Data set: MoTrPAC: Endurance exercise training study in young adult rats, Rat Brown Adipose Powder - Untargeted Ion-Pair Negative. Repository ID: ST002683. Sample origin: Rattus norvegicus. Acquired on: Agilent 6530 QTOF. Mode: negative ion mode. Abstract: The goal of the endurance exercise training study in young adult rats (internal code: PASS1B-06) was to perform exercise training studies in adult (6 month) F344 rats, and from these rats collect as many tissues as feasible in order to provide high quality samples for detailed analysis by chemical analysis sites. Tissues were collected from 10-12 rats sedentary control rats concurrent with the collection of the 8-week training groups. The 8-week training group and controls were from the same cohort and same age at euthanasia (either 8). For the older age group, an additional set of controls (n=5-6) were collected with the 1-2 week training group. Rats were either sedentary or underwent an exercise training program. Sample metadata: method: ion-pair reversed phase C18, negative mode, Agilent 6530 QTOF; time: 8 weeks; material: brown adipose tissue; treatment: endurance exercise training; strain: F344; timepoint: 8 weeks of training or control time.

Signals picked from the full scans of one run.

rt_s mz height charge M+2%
11 656.940 2.2e3 - -
14 450.924 3.0e3 - -
14 612.909 2.5e3 - -
15 622.972 2.6e3 - -
18 119.036 3.7e3 - -
22 550.892 2.5e3 - -
24 616.925 2.6e3 - -
28 574.948 3.2e3 - -
31 550.888 2.5e3 1 -
32 640.947 2.2e3 - -
33 656.943 2.2e3 1 110
33 458.926 2.2e3 - -
38 616.932 3.1e3 - -
39 562.981 2.6e3 - -
43 574.954 2.7e3 - -
44 966.001 1.1e4 - -
44 1062.018 1.0e4 - -
44 1155.978 7.7e3 - -
44 1051.947 7.2e3 - -
44 1079.940 3.9e3 - -
44 119.036 2.7e3 - -
45 552.894 2.2e3 - -
48 552.887 2.7e3 - -
49 592.939 2.7e3 - -
49 494.937 2.3e3 - -
49 634.885 2.2e3 - -
51 638.970 2.8e3 - -
51 452.917 2.7e3 - -
51 558.955 2.6e3 1 -
52 616.923 3.0e3 - -
54 600.954 2.7e3 - -
55 116.929 1.1e4 - -
57 100.934 2.2e3 - -
60 684.998 9.8e3 - -
60 767.000 9.2e3 - -
60 143.989 8.2e3 - -
60 640.974 7.7e3 - -
60 638.958 4.7e3 - -
61 1048.957 5.0e3 - -
63 306.040 9.7e3 - -
63 487.025 9.3e3 - -
64 396.997 1.1e4 - -
64 772.949 9.9e3 - -
64 1034.943 8.3e3 - -
64 952.937 7.2e3 - -
64 856.955 7.2e3 - -
64 1116.949 6.9e3 - -
64 870.930 6.5e3 - -
64 962.958 5.3e3 - -
64 954.936 4.9e3 - -
65 452.941 1.2e4 - -
65 1188.873 1.2e4 - -
65 1041.965 1.1e4 - -
65 879.953 9.1e3 - -
65 977.935 8.7e3 - -
65 1075.916 7.8e3 - -
65 618.958 7.7e3 - -
65 1059.942 6.0e3 1 -
65 1142.949 4.1e3 - -
65 1097.947 4.0e3 - -
65 520.972 3.6e3 - -
65 438.968 3.1e3 - -
65 963.035 3.1e3 - -
65 1099.951 2.7e3 - -
65 619.036 2.5e3 - -
66 143.028 4.3e3 - -
67 1187.923 8.8e3 - -
67 1173.932 8.6e3 - -
67 1114.940 6.7e3 - -
67 1158.944 6.4e3 - -
67 1113.947 5.5e3 - -
68 959.073 1.2e4 - -
68 533.069 1.2e4 - -
68 1073.029 1.2e4 - -
68 1057.053 1.2e4 - -
68 715.939 1.0e4 - -
68 1041.078 8.0e3 - -
68 631.050 7.8e3 - -
68 1139.062 7.6e3 - -
68 879.069 6.9e3 - -
68 705.047 6.2e3 - -
68 241.004 5.1e3 - -
68 1163.907 4.8e3 - -
73 131.047 1.1e4 - -
73 268.104 3.5e3 - -
74 325.126 7.7e3 1 -
74 286.978 4.5e3 - -
75 750.198 7.9e3 - -
75 1000.227 6.3e3 - -
75 339.064 4.4e3 - -
75 971.207 4.1e3 - -
75 846.192 3.8e3 - -
75 721.180 3.4e3 - -
75 537.006 2.6e3 - -
76 1187.633 1.2e4 1 -
76 758.150 1.1e4 - -
76 866.159 1.1e4 - -
76 633.135 9.6e3 - -
76 714.107 8.4e3 - -
76 1125.626 7.6e3 - -
